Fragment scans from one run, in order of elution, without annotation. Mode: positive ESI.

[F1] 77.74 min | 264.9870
"peak_mz","Relative intensity"
"81.0946","4"
"97.1066","3"
"135.1091","4"
"137.1507","4"
"138.1762","4"
"149.1372","9"
"151.0495","5"
"155.0959","4"
"165.1922","9"
"169.1383","4"
"172.1442","4"
"173.1172","9"
"177.0092","8"
"181.0802","7"
"191.1677","5"
"193.1137","4"
"201.2525","6"
"205.1059","18"
"206.8851","21"
"209.1118","4"
"219.1809","19"
"221.2218","4"
"223.1503","4"
"229.1858","9"
"230.2709","4"
"237.2549","7"
"246.1938","4"
"247.2464","100"

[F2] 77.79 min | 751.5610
"peak_mz","Relative intensity"
"361.3247","24"
"363.3358","2"
"364.3207","16"
"365.3383","3"
"389.3790","7"
"390.3843","4"
"391.4025","2"
"392.3587","100"
"611.6927","10"
"628.8229","2"
"693.0842","3"
"694.1611","3"
"709.7241","14"
"717.3824","3"
"734.6630","20"
"735.6828","5"

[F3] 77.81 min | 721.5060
"peak_mz","Relative intensity"
"104.0423","4"
"184.0732","100"
"185.0763","14"
"212.9351","5"
"219.0058","4"
"266.8399","4"
"318.7456","4"
"338.3774","60"
"339.3778","12"
"343.6691","4"
"345.7959","5"
"432.4888","4"
"451.2509","4"
"496.1798","4"
"526.8878","4"
"566.6168","12"
"567.6279","12"
"621.0379","5"
"632.7061","22"
"633.7083","8"

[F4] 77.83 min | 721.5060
"peak_mz","Relative intensity"
"184.1106","39"
"339.3173","11"
"469.5752","9"
"566.7175","73"
"567.8120","100"
"575.5626","22"
"576.5251","13"
"580.9274","13"
"591.0001","11"
"594.9382","37"
"595.9351","18"
"597.6755","14"
"604.5269","8"
"606.8121","10"
"627.5835","15"
"632.8578","58"
"633.9089","98"
"636.1213","10"
"637.2036","13"
"650.7677","9"
"661.6266","44"
"663.3953","9"
"664.7072","15"
"702.7452","15"
"703.7662","70"
"704.6998","43"
"705.6466","14"
"713.4917","15"

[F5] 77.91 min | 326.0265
"peak_mz","Relative intensity"
"182.1745","3"
"194.1513","2"
"251.1503","4"
"252.2777","4"
"253.1616","3"
"263.1568","2"
"264.2314","2"
"265.2004","4"
"266.0866","100"
"267.0016","55"
"268.1659","8"
"273.2574","3"
"281.2536","4"
"282.2021","3"
"283.2346","2"
"284.1649","10"
"290.2885","5"
"307.0380","11"
"308.3109","31"
"309.2683","13"
"310.0544","2"

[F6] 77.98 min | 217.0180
"peak_mz","Relative intensity"
"111.0409","4"
"114.0916","9"
"115.0669","3"
"121.0829","3"
"129.0702","4"
"155.0458","66"
"155.8131","6"
"157.0475","75"
"158.0689","13"
"159.0084","3"
"161.2054","3"
"171.1788","4"
"173.0995","100"
"175.1753","15"
"182.1011","5"
"189.1851","3"
"199.1136","87"
"200.1099","6"

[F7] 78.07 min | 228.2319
"peak_mz","Relative intensity"
"87.9996","5"
"90.9431","4"
"99.9368","4"
"112.0668","4"
"114.0906","12"
"115.0851","9"
"123.0569","3"
"127.0458","6"
"128.0864","77"
"138.0970","3"
"141.0732","7"
"152.0087","6"
"167.0404","5"
"168.0344","21"
"169.1731","21"
"170.1015","34"
"171.0650","10"
"175.1900","4"
"181.9962","5"
"183.0838","8"
"185.2101","7"
"186.0774","27"
"187.1042","3"
"192.2153","27"
"193.0787","27"
"208.2643","5"
"210.1529","100"
"211.0449","35"

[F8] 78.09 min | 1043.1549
"peak_mz","Relative intensity"
"412.0464","21"
"628.6837","16"
"718.0019","20"
"766.6830","19"
"767.8707","18"
"782.8206","25"
"800.4953","18"
"815.2540","14"
"839.6119","22"
"843.2617","30"
"854.0423","15"
"857.1105","16"
"879.0960","57"
"880.9550","51"
"911.7048","40"
"927.4818","18"
"928.7604","19"
"957.4042","24"
"958.5716","32"
"982.7084","79"
"984.0100","29"
"985.0621","64"
"1000.7327","22"
"1008.0960","23"
"1012.0215","17"
"1025.1957","100"
"1026.1122","48"
"1033.4745","47"

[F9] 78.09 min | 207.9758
"peak_mz","Relative intensity"
"98.0965","2"
"105.1129","1"
"106.8771","1"
"138.0938","1"
"148.1122","2"
"150.0157","1"
"151.1224","2"
"166.0867","3"
"190.1223","3"
"190.1599","2"
"207.9761","100"

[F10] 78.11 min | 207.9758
"peak_mz","Relative intensity"
"97.1064","6"
"108.0778","6"
"126.0418","7"
"139.0482","10"
"147.9879","10"
"150.0686","48"
"151.1269","27"
"152.1494","27"
"162.2086","17"
"165.1060","47"
"166.1008","100"
"167.0635","27"
"172.2194","46"
"182.1875","8"
"190.1454","51"
"191.1316","87"

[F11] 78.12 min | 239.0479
"peak_mz","Relative intensity"
"116.9680","26"
"117.9714","9"
"133.0862","3"
"138.0004","59"
"138.9852","3"
"139.1120","3"
"156.0106","5"
"162.0006","30"
"164.1437","4"
"179.0270","100"
"179.1060","2"
"179.1149","2"
"180.0109","5"
"180.9952","45"
"182.1538","16"
"195.0362","6"
"196.0396","33"
"196.1711","4"
"197.0408","79"
"221.0943","2"
"221.1121","3"
"221.1486","2"
"221.2028","6"
"222.1852","4"

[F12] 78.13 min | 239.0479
"peak_mz","Relative intensity"
"89.0305","2"
"95.0453","2"
"124.0764","3"
"133.0696","14"
"138.0571","2"
"139.1325","3"
"155.0595","2"
"161.1371","2"
"164.1319","2"
"165.1882","5"
"175.1064","5"
"177.2086","6"
"178.1847","6"
"178.9848","100"
"180.0616","3"
"181.1390","6"
"182.1163","9"
"183.1339","2"
"193.1616","6"
"194.0900","2"
"195.1089","3"
"195.9889","27"
"197.0121","61"
"203.1537","3"
"211.1924","5"
"221.1203","80"
"222.1317","6"

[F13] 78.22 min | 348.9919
"peak_mz","Relative intensity"
"108.1027","3"
"125.1334","7"
"159.1155","6"
"177.1530","4"
"179.0130","3"
"181.1794","8"
"195.1704","7"
"221.1672","4"
"225.2368","4"
"233.0837","4"
"249.1990","3"
"251.2433","4"
"267.1605","7"
"272.9869","3"
"287.2029","6"
"289.1763","15"
"290.9933","9"
"292.2182","9"
"305.2402","7"
"307.2575","12"
"308.1021","3"
"313.1978","6"
"314.1475","9"
"321.0466","7"
"330.1307","5"
"331.2254","100"
"332.0556","7"
"340.3632","3"

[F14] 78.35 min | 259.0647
"peak_mz","Relative intensity"
"108.9499","15"
"117.1111","4"
"120.9620","17"
"151.0485","5"
"156.9944","21"
"159.1540","9"
"163.1112","14"
"165.1816","7"
"172.9235","8"
"175.7953","17"
"177.0843","25"
"183.1596","12"
"185.2236","29"
"196.1982","24"
"199.1615","49"
"200.1205","22"
"202.1734","7"
"203.1529","22"
"217.0652","70"
"223.9468","12"
"230.2675","10"
"231.2054","12"
"241.1807","100"
"242.2691","67"

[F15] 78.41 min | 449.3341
"peak_mz","Relative intensity"
"85.1135","16"
"86.1086","6"
"99.0849","11"
"99.9531","6"
"141.1049","25"
"142.1066","31"
"149.9524","7"
"163.0967","5"
"289.1501","14"
"290.2161","29"
"291.1497","54"
"308.1953","16"
"309.1882","17"
"319.3240","7"
"333.3882","9"
"372.3397","8"
"387.3094","9"
"389.2180","33"
"391.2433","27"
"392.1998","14"
"405.3577","9"
"407.2422","12"
"413.4613","9"
"421.4017","9"
"431.3455","100"
"432.3546","30"
"433.2899","7"
"440.5073","5"

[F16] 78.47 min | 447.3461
"peak_mz","Relative intensity"
"83.0977","2"
"85.0426","24"
"99.0486","20"
"141.0631","90"
"148.9547","8"
"287.0770","2"
"289.1547","100"
"307.1603","33"
"429.4223","5"

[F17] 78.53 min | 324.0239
"peak_mz","Relative intensity"
"151.0269","3"
"178.0240","4"
"179.1017","5"
"180.0632","10"
"181.0909","3"
"209.1215","5"
"210.0807","5"
"212.1649","4"
"223.0823","5"
"236.1168","4"
"237.1914","5"
"239.1376","3"
"250.0304","3"
"264.0085","85"
"264.9659","100"
"266.1210","21"
"267.2921","5"
"278.3205","5"
"281.2872","5"
"282.1339","10"
"283.0546","4"
"289.2310","9"
"296.3373","6"
"301.0090","3"
"305.3070","37"
"306.2315","57"
"307.1654","31"
"307.8646","3"

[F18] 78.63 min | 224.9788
"peak_mz","Relative intensity"
"95.0440","4"
"109.0030","5"
"110.0665","2"
"111.1243","3"
"123.0290","6"
"124.1109","6"
"125.1145","5"
"127.0832","3"
"137.1133","3"
"139.1344","6"
"142.0782","3"
"147.1091","6"
"148.0557","4"
"161.0530","3"
"163.0743","5"
"165.0736","22"
"166.0233","3"
"167.0485","7"
"168.0461","12"
"169.0992","3"
"179.0681","18"
"183.1785","16"
"183.9586","10"
"189.0744","3"
"196.9632","11"
"198.2137","3"
"207.0985","100"
"208.0494","14"

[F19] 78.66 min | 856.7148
"peak_mz","Relative intensity"
"183.9315","100"
"478.4572","2"
"551.4703","2"
"571.7550","2"
"573.5837","4"
"574.4737","4"
"592.6312","4"
"599.5637","2"
"600.7036","5"
"774.8079","3"
"796.2764","9"
"797.0643","7"
"797.7097","12"
"812.9025","2"
"813.6758","3"
"838.7437","7"
"839.7207","5"

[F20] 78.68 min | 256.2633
"peak_mz","Relative intensity"
"102.0910","8"
"123.0540","4"
"137.0571","8"
"153.0896","6"
"156.1001","6"
"161.9339","5"
"164.1858","7"
"177.1601","5"
"179.0698","14"
"180.0452","9"
"186.1814","7"
"196.0870","19"
"197.1013","7"
"198.2092","15"
"199.1722","7"
"200.0938","8"
"210.1312","11"
"211.1300","16"
"212.1048","9"
"213.1438","9"
"214.0897","28"
"215.1358","18"
"220.1293","24"
"221.2182","8"
"222.1473","6"
"223.2252","6"
"238.1459","100"
"239.0869","70"

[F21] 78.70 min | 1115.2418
"peak_mz","Relative intensity"
"239.2176","10"
"360.3550","14"
"467.4049","8"
"505.5499","9"
"778.4816","10"
"837.9673","14"
"843.7410","15"
"848.8945","19"
"875.8652","8"
"958.0040","9"
"1009.3980","19"
"1012.6954","9"
"1026.8181","8"
"1030.7981","23"
"1032.9674","15"
"1033.6498","12"
"1040.9805","16"
"1047.7183","9"
"1054.3894","9"
"1056.9155","12"
"1057.8103","15"
"1071.0239","17"
"1074.9717","9"
"1080.3109","12"
"1083.0078","14"
"1097.0923","37"
"1098.2507","100"
"1098.8816","23"

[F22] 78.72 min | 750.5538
"peak_mz","Relative intensity"
"359.3744","4"
"361.3323","7"
"364.2673","100"
"387.2781","38"
"390.2975","49"
"412.4889","4"
"424.3452","3"
"484.4174","4"
"534.3441","3"
"570.6831","3"
"578.0449","3"
"594.5970","4"
"595.8074","30"
"596.7806","45"
"609.6539","12"
"634.5065","4"
"665.6852","4"
"690.6926","9"
"691.4327","4"
"693.2124","10"
"707.6005","21"
"708.5225","3"
"714.6234","6"
"715.4503","3"
"731.6725","2"
"732.6371","25"
"733.5029","12"
"742.3011","5"

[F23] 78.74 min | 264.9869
"peak_mz","Relative intensity"
"207.0026","2"
"221.9929","8"
"222.9769","100"
"223.9781","82"
"224.9788","28"
"247.9727","2"
"264.9869","88"

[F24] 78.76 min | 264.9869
"peak_mz","Relative intensity"
"83.1026","3"
"119.1133","3"
"123.1326","5"
"123.8740","4"
"135.0603","4"
"137.0164","5"
"139.1318","4"
"149.1708","3"
"151.0916","5"
"152.9821","3"
"163.2135","6"
"172.0360","3"
"177.2072","12"
"179.1388","4"
"180.9108","12"
"191.2111","14"
"205.1365","11"
"206.1332","6"
"207.1844","13"
"208.1809","5"
"209.0806","12"
"219.1778","7"
"223.2613","4"
"229.2257","12"
"237.2745","3"
"246.2432","4"
"247.1914","100"
"248.0417","9"

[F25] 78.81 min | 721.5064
"peak_mz","Relative intensity"
"183.9533","62"
"376.1777","14"
"397.4875","16"
"415.4249","15"
"445.2517","18"
"451.4113","20"
"538.4955","15"
"580.6552","51"
"589.0212","38"
"597.5897","35"
"606.7932","17"
"633.2533","23"
"636.2121","23"
"639.7117","22"
"659.3152","21"
"661.4886","48"
"663.3206","67"
"665.5430","24"
"672.4178","14"
"678.9222","25"
"685.3988","26"
"689.3644","20"
"691.2236","16"
"694.5732","14"
"703.5321","100"
"704.5232","42"
"705.5291","21"
"712.5900","35"

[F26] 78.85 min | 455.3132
"peak_mz","Relative intensity"
"124.9206","1"
"212.7690","1"
"251.2005","2"
"267.2508","2"
"311.1989","1"
"315.3044","3"
"327.3139","1"
"329.3850","1"
"330.2723","1"
"367.3180","3"
"370.2820","3"
"371.1725","3"
"372.9374","3"
"380.3813","1"
"381.3055","3"
"382.7437","1"
"395.2182","9"
"398.2528","1"
"399.2947","2"
"411.3774","1"
"413.3367","2"
"423.2170","1"
"435.7242","1"
"437.4092","18"
"438.3588","6"
"439.2273","2"
"447.3300","1"
"455.3116","100"

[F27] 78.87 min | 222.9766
"peak_mz","Relative intensity"
"84.9521","4"
"95.9946","3"
"109.0935","10"
"113.1034","9"
"123.0652","5"
"125.0143","5"
"135.0493","8"
"137.0629","8"
"139.0804","8"
"140.1541","8"
"140.8870","6"
"149.0280","10"
"151.1364","4"
"161.9772","4"
"163.0040","26"
"163.9431","3"
"165.0712","10"
"166.0945","5"
"177.1387","9"
"180.1383","8"
"181.1000","18"
"181.9389","26"
"187.0374","13"
"195.1517","16"
"205.0337","100"
"206.0495","22"
"207.0549","17"
"208.9622","4"

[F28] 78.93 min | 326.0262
"peak_mz","Relative intensity"
"123.0707","3"
"183.0690","2"
"201.1396","2"
"224.1316","5"
"226.0988","2"
"244.1111","4"
"251.0969","4"
"252.2344","3"
"254.1932","3"
"265.9435","100"
"266.9870","44"
"268.1523","4"
"269.0520","2"
"280.2462","3"
"283.1056","3"
"284.1046","6"
"289.2731","3"
"290.1321","7"
"293.2842","2"
"298.3368","4"
"307.3071","10"
"308.2139","29"
"309.1385","15"

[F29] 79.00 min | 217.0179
"peak_mz","Relative intensity"
"59.0737","43"
"111.0296","8"
"115.1418","8"
"117.0735","4"
"121.0123","2"
"123.0938","3"
"155.0725","83"
"155.8727","9"
"157.0366","100"
"158.0585","14"
"161.0838","5"
"173.1007","85"
"174.1222","2"
"175.0039","24"
"180.9870","11"
"182.1218","17"
"189.1814","10"
"199.1299","84"
"200.0859","7"
"201.0586","5"

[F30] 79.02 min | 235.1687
"peak_mz","Relative intensity"
"121.0262","3"
"123.0352","3"
"125.0158","2"
"135.1238","5"
"151.1909","2"
"165.0988","4"
"174.1660","3"
"175.0181","19"
"176.1845","7"
"179.1547","30"
"189.9477","3"
"192.2127","4"
"193.0138","100"
"199.2182","3"
"217.2193","48"
"218.2767","8"

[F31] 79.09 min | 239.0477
"peak_mz","Relative intensity"
"116.9680","27"
"117.9710","8"
"124.1120","3"
"125.0953","2"
"138.0004","60"
"138.9846","4"
"156.0114","6"
"162.0004","33"
"179.0269","100"
"180.0109","4"
"180.9949","42"
"182.1538","16"
"195.0358","5"
"196.0396","31"
"196.1717","2"
"197.0408","71"
"221.1143","3"
"221.2024","7"
"222.1853","7"

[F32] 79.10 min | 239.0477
"peak_mz","Relative intensity"
"89.1107","3"
"109.0612","2"
"123.0595","4"
"124.8506","2"
"133.0083","8"
"138.0927","2"
"164.2151","2"
"169.1301","2"
"177.1395","3"
"178.0123","7"
"178.9851","100"
"181.0012","10"
"182.2196","9"
"193.1350","6"
"194.1812","2"
"195.1468","3"
"196.0885","16"
"197.0189","41"
"203.2117","3"
"221.1325","41"
"222.1044","12"

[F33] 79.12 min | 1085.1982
"peak_mz","Relative intensity"
"477.4240","28"
"493.6021","22"
"499.3546","23"
"644.5699","15"
"700.4390","28"
"736.7142","16"
"782.6317","19"
"796.7863","18"
"811.4307","16"
"839.6539","17"
"879.0838","16"
"900.7224","18"
"902.7018","18"
"909.9803","31"
"911.7460","16"
"923.8970","16"
"998.2073","19"
"999.2167","15"
"999.8743","28"
"1000.7501","67"
"1023.0842","33"
"1025.8450","66"
"1026.7969","24"
"1049.3887","45"
"1055.1450","62"
"1067.2472","100"
"1068.0582","86"
"1068.9001","15"

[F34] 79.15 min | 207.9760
"peak_mz","Relative intensity"
"73.0370","13"
"108.0481","3"
"113.1058","3"
"116.0188","29"
"120.0905","6"
"147.9634","19"
"149.0062","29"
"150.0345","21"
"151.0662","15"
"165.9967","67"
"166.9566","48"
"173.1124","4"
"179.2025","7"
"180.1278","51"
"190.2139","100"
"191.0520","35"
"193.1112","4"
"196.0941","6"

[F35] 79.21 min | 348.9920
"peak_mz","Relative intensity"
"100.0201","30"
"116.8486","31"
"174.0056","34"
"179.9344","34"
"222.9176","35"
"248.8440","30"
"274.1921","30"
"288.9817","100"
"314.2021","38"
"331.2603","36"

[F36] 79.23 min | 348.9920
"peak_mz","Relative intensity"
"85.1220","5"
"99.0047","4"
"149.1616","5"
"153.1768","4"
"165.0586","6"
"181.2090","5"
"215.1529","8"
"217.1564","4"
"233.1721","6"
"235.1602","10"
"242.1922","6"
"247.1497","4"
"273.0974","7"
"277.2528","9"
"289.1740","32"
"291.0809","21"
"303.2315","7"
"305.1886","4"
"306.0991","5"
"307.1231","5"
"308.0409","7"
"313.3388","5"
"321.3557","8"
"325.9415","5"
"330.6609","7"
"331.2776","100"
"332.2926","10"
"340.2843","7"

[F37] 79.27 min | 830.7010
"peak_mz","Relative intensity"
"183.9793","100"
"647.6703","4"
"689.8338","13"
"770.6901","7"
"771.5737","4"
"772.6552","5"
"792.8663","2"
"800.7109","2"
"813.0004","9"

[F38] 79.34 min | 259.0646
"peak_mz","Relative intensity"
"86.0928","5"
"90.0757","9"
"102.1232","3"
"109.0187","5"
"156.9910","36"
"162.1567","8"
"170.0811","9"
"175.1377","31"
"183.0801","7"
"185.1689","9"
"191.1580","4"
"199.1877","27"
"201.1328","20"
"213.1116","5"
"214.2616","5"
"215.1144","17"
"216.1738","9"
"217.0464","46"
"223.9767","4"
"230.2612","7"
"241.2515","100"
"242.2039","18"

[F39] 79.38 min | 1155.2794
"peak_mz","Relative intensity"
"253.2581","15"
"289.0072","18"
"295.2656","25"
"451.3622","34"
"476.3519","9"
"830.8540","47"
"846.5322","31"
"866.9378","19"
"882.7634","26"
"909.8939","24"
"920.2286","30"
"932.7644","23"
"943.0277","35"
"1042.9087","20"
"1052.5399","20"
"1065.6143","15"
"1066.9631","15"
"1078.5017","18"
"1080.9692","33"
"1094.4943","29"
"1095.9673","65"
"1097.2340","55"
"1110.5753","19"
"1112.7406","21"
"1119.1168","9"
"1120.7825","11"
"1137.3481","75"
"1138.3617","100"

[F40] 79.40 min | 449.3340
"peak_mz","Relative intensity"
"85.0861","16"
"99.0170","15"
"141.0031","46"
"142.0651","27"
"143.1169","14"
"288.2863","10"
"289.3200","23"
"290.1556","34"
"291.1333","51"
"308.2149","12"
"309.2541","19"
"319.1503","9"
"335.2926","9"
"345.4091","6"
"361.3055","7"
"365.2701","6"
"389.1743","28"
"390.4735","23"
"391.2701","21"
"392.2027","8"
"393.3376","7"
"406.7710","8"
"407.4539","18"
"420.3650","7"
"431.3186","100"
"432.2597","41"
"433.2183","9"
"441.6837","7"

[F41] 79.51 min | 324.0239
"peak_mz","Relative intensity"
"222.9767","18"
"264.0031","41"
"264.9870","100"
"265.9889","5"

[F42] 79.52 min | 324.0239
"peak_mz","Relative intensity"
"123.0733","8"
"138.9904","6"
"178.1426","4"
"179.1505","5"
"179.9991","7"
"210.0110","5"
"221.0435","4"
"235.1320","4"
"239.0642","4"
"240.2099","4"
"252.1858","5"
"261.1665","4"
"263.1490","5"
"264.0104","98"
"264.9955","100"
"266.0194","30"
"267.0868","7"
"273.9560","7"
"277.2530","4"
"282.1407","10"
"283.0316","5"
"288.2754","4"
"289.1439","8"
"295.2822","4"
"296.2187","8"
"305.2366","22"
"306.1883","70"
"307.2513","29"

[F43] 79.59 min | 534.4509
"peak_mz","Relative intensity"
"239.1647","7"
"269.2635","11"
"311.9485","9"
"335.2542","9"
"347.9023","10"
"349.2063","14"
"376.4552","7"
"430.4668","13"
"446.7254","14"
"449.1219","11"
"452.3050","12"
"461.3614","9"
"471.6868","11"
"474.5303","64"
"475.4998","32"
"476.3431","33"
"477.2635","18"
"492.4632","9"
"493.3361","10"
"498.4533","8"
"499.3565","8"
"504.7241","11"
"505.5699","11"
"516.4274","100"
"517.4348","67"
"518.6824","11"
"525.4366","7"
"526.5909","27"

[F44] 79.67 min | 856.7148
"peak_mz","Relative intensity"
"183.9857","100"
"433.1983","3"
"457.4450","3"
"535.3008","3"
"572.3248","4"
"573.4080","5"
"587.5465","3"
"592.6631","3"
"599.5684","5"
"600.7015","6"
"601.6717","3"
"628.7220","3"
"651.1602","3"
"670.5333","2"
"673.6783","3"
"727.5319","3"
"730.3149","2"
"771.6945","10"
"779.5751","2"
"782.8510","2"
"796.7677","18"
"797.7927","26"
"798.6140","2"
"813.8222","5"
"820.7354","3"
"825.6553","3"
"838.8930","18"
"839.7970","5"

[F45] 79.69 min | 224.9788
"peak_mz","Relative intensity"
"111.0441","4"
"124.0505","4"
"133.1425","3"
"135.1462","5"
"137.1695","6"
"139.1765","2"
"140.1237","3"
"141.0655","3"
"143.0431","3"
"149.0219","4"
"151.1411","4"
"161.1299","4"
"163.0202","2"
"165.1486","15"
"168.2059","4"
"179.1079","14"
"181.1583","2"
"183.2281","20"
"183.9988","11"
"189.2241","6"
"207.1687","100"
"208.2211","10"

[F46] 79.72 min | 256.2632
"peak_mz","Relative intensity"
"112.0426","6"
"122.0810","4"
"123.8371","6"
"136.0109","2"
"137.1003","5"
"142.1003","4"
"152.0379","4"
"157.1172","3"
"161.1535","4"
"175.1060","17"
"178.1897","6"
"179.9859","18"
"182.1879","12"
"183.0764","3"
"192.2146","5"
"196.1780","37"
"197.1263","10"
"198.1349","11"
"203.2242","3"
"210.0655","10"
"212.1861","4"
"213.0656","8"
"214.2219","49"
"215.1271","7"
"220.1746","5"
"238.1622","100"
"239.2290","56"
"240.1609","7"

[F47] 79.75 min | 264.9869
"peak_mz","Relative intensity"
"221.9929","7"
"222.9770","100"
"223.9782","82"
"224.9790","27"
"247.9725","2"
"264.9871","87"

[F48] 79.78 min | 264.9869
"peak_mz","Relative intensity"
"81.0792","4"
"97.1252","7"
"105.0117","4"
"123.0762","6"
"125.0403","7"
"135.1193","7"
"137.1355","8"
"147.0704","6"
"149.0306","10"
"173.0907","6"
"177.1141","5"
"179.2170","4"
"181.0553","10"
"191.0381","6"
"205.1701","15"
"207.0687","14"
"208.0888","5"
"209.2408","9"
"219.2174","20"
"220.2173","5"
"221.1599","5"
"223.1705","13"
"229.2606","8"
"236.1556","4"
"237.2731","6"
"246.2858","13"
"247.1629","100"
"248.1518","20"

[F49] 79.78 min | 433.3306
"peak_mz","Relative intensity"
"97.0605","4"
"98.9840","100"
"132.9440","4"
"149.0232","50"
"155.8847","3"
"177.1360","4"
"179.1859","4"
"184.2194","4"
"184.2340","3"
"208.9535","25"
"210.9501","35"
"239.0003","4"
"244.9197","5"
"311.2050","4"
"368.3664","4"

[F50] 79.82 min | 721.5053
"peak_mz","Relative intensity"
"184.0572","58"
"463.4380","14"
"479.7839","18"
"575.3522","16"
"586.3523","16"
"594.4316","17"
"595.4348","14"
"597.6312","27"
"602.9916","19"
"607.7157","22"
"619.7383","15"
"623.8555","14"
"637.5236","15"
"639.1271","14"
"644.5139","17"
"647.5250","28"
"661.5399","100"
"662.6296","36"
"663.7198","38"
"679.3455","17"
"685.2061","18"
"686.2696","15"
"692.2156","17"
"694.8002","20"
"702.7303","26"
"703.8002","85"
"704.7777","36"
"705.6237","47"

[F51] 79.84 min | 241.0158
"peak_mz","Relative intensity"
"123.0687","2"
"139.1524","2"
"177.0909","3"
"180.9355","100"
"181.9436","65"
"183.0392","8"
"195.1845","7"
"197.9248","2"
"199.0512","4"
"205.2159","6"
"213.1034","4"
"223.1387","34"
"224.1242","5"

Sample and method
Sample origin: Homo sapiens
Mass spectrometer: LTQ Orbitrap Velos
Treatment: MERS-CoV expressing RFP infection
Material: Calu-3 2B4 cells
Time: 0 hours
Method: lipidomics, positive mode
Study: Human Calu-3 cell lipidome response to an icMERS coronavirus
